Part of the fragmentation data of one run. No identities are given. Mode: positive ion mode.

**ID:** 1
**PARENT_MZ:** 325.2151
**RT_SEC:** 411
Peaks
m_z:92.9859 | relInt:102;
m_z:119.0871 | relInt:95;
m_z:119.9563 | relInt:90;
m_z:199.0138 | relInt:92;
m_z:217.1512 | relInt:101;
m_z:268.1815 | relInt:107;
m_z:278.2216 | relInt:95;
m_z:283.2205 | relInt:98;
m_z:285.2782 | relInt:113;
m_z:325.2136 | relInt:999

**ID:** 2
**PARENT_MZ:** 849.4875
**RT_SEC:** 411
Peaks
m_z:128.0928 | relInt:78;
m_z:243.2308 | relInt:111;
m_z:299.2582 | relInt:999;
m_z:300.2606 | relInt:271;
m_z:301.2656 | relInt:94;
m_z:349.1821 | relInt:73;
m_z:355.1766 | relInt:78;
m_z:407.1045 | relInt:66;
m_z:512.6576 | relInt:66;
m_z:622.3004 | relInt:76

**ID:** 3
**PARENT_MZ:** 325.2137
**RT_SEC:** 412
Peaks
m_z:95.0850 | relInt:138;
m_z:99.0526 | relInt:142;
m_z:116.0803 | relInt:122;
m_z:123.1229 | relInt:134;
m_z:187.0679 | relInt:134;
m_z:204.9547 | relInt:148;
m_z:216.0864 | relInt:126;
m_z:244.8828 | relInt:124;
m_z:281.1137 | relInt:130;
m_z:325.2142 | relInt:999

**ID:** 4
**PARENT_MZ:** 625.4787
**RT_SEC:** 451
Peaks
m_z:305.2450 | relInt:212;
m_z:319.2304 | relInt:98;
m_z:321.2413 | relInt:278;
m_z:327.2278 | relInt:999;
m_z:328.2307 | relInt:369;
m_z:341.2052 | relInt:210;
m_z:540.0057 | relInt:125;
m_z:558.0161 | relInt:172;
m_z:622.0283 | relInt:857;
m_z:623.0339 | relInt:288

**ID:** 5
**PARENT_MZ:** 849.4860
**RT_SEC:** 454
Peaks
m_z:82.9741 | relInt:43;
m_z:243.2336 | relInt:45;
m_z:285.2367 | relInt:45;
m_z:297.2468 | relInt:48;
m_z:299.2585 | relInt:999;
m_z:300.2590 | relInt:298;
m_z:301.2579 | relInt:68;
m_z:327.2257 | relInt:112;
m_z:523.4692 | relInt:54;
m_z:793.3077 | relInt:46

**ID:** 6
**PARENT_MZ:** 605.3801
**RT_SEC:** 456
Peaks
m_z:145.0947 | relInt:179;
m_z:230.1705 | relInt:111;
m_z:254.8330 | relInt:111;
m_z:301.1375 | relInt:165;
m_z:326.2157 | relInt:123;
m_z:327.2302 | relInt:999;
m_z:328.2331 | relInt:290;
m_z:329.2399 | relInt:129;
m_z:373.2282 | relInt:124;
m_z:389.9706 | relInt:127

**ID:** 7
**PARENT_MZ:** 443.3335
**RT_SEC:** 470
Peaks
m_z:109.1018 | relInt:111;
m_z:120.0870 | relInt:94;
m_z:172.9466 | relInt:97;
m_z:219.1829 | relInt:94;
m_z:274.8318 | relInt:97;
m_z:304.2712 | relInt:93;
m_z:315.1880 | relInt:105;
m_z:327.2287 | relInt:244;
m_z:441.2738 | relInt:127;
m_z:443.3324 | relInt:999

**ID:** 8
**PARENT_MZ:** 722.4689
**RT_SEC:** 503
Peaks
m_z:113.1350 | relInt:114;
m_z:117.0910 | relInt:190;
m_z:167.9773 | relInt:252;
m_z:184.0716 | relInt:220;
m_z:327.2216 | relInt:122;
m_z:415.2228 | relInt:298;
m_z:466.2306 | relInt:148;
m_z:549.4877 | relInt:107;
m_z:578.5243 | relInt:171;
m_z:722.4667 | relInt:999

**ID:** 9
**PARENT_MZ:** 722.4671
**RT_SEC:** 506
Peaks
m_z:167.9809 | relInt:257;
m_z:184.0710 | relInt:364;
m_z:185.9906 | relInt:169;
m_z:313.2658 | relInt:128;
m_z:327.2220 | relInt:151;
m_z:401.2010 | relInt:198;
m_z:549.4907 | relInt:207;
m_z:563.5051 | relInt:166;
m_z:579.5263 | relInt:157;
m_z:722.4661 | relInt:999

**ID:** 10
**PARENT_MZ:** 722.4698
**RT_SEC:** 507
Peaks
m_z:167.9792 | relInt:247;
m_z:184.0715 | relInt:306;
m_z:301.2192 | relInt:160;
m_z:401.2087 | relInt:142;
m_z:444.6993 | relInt:140;
m_z:466.2268 | relInt:171;
m_z:537.4858 | relInt:143;
m_z:549.4813 | relInt:195;
m_z:550.4883 | relInt:247;
m_z:722.4658 | relInt:999

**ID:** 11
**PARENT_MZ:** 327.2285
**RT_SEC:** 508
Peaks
m_z:81.0711 | relInt:112;
m_z:95.0868 | relInt:112;
m_z:135.1177 | relInt:94;
m_z:160.0927 | relInt:98;
m_z:187.2253 | relInt:92;
m_z:188.0256 | relInt:99;
m_z:212.0810 | relInt:94;
m_z:297.1906 | relInt:95;
m_z:325.2141 | relInt:102;
m_z:327.2276 | relInt:999

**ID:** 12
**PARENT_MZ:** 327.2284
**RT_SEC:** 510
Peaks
m_z:86.0971 | relInt:87;
m_z:109.1057 | relInt:86;
m_z:133.1011 | relInt:75;
m_z:149.1302 | relInt:109;
m_z:164.1496 | relInt:78;
m_z:241.9175 | relInt:96;
m_z:265.2235 | relInt:79;
m_z:282.1704 | relInt:79;
m_z:325.2149 | relInt:109;
m_z:327.2274 | relInt:999

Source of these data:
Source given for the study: environmental samples
MS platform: maXis
Preparation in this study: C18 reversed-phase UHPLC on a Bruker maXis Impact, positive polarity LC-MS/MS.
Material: bacterial isolate
Setting: cave
Data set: Cave Bacteria Metabolic Profiling
MassIVE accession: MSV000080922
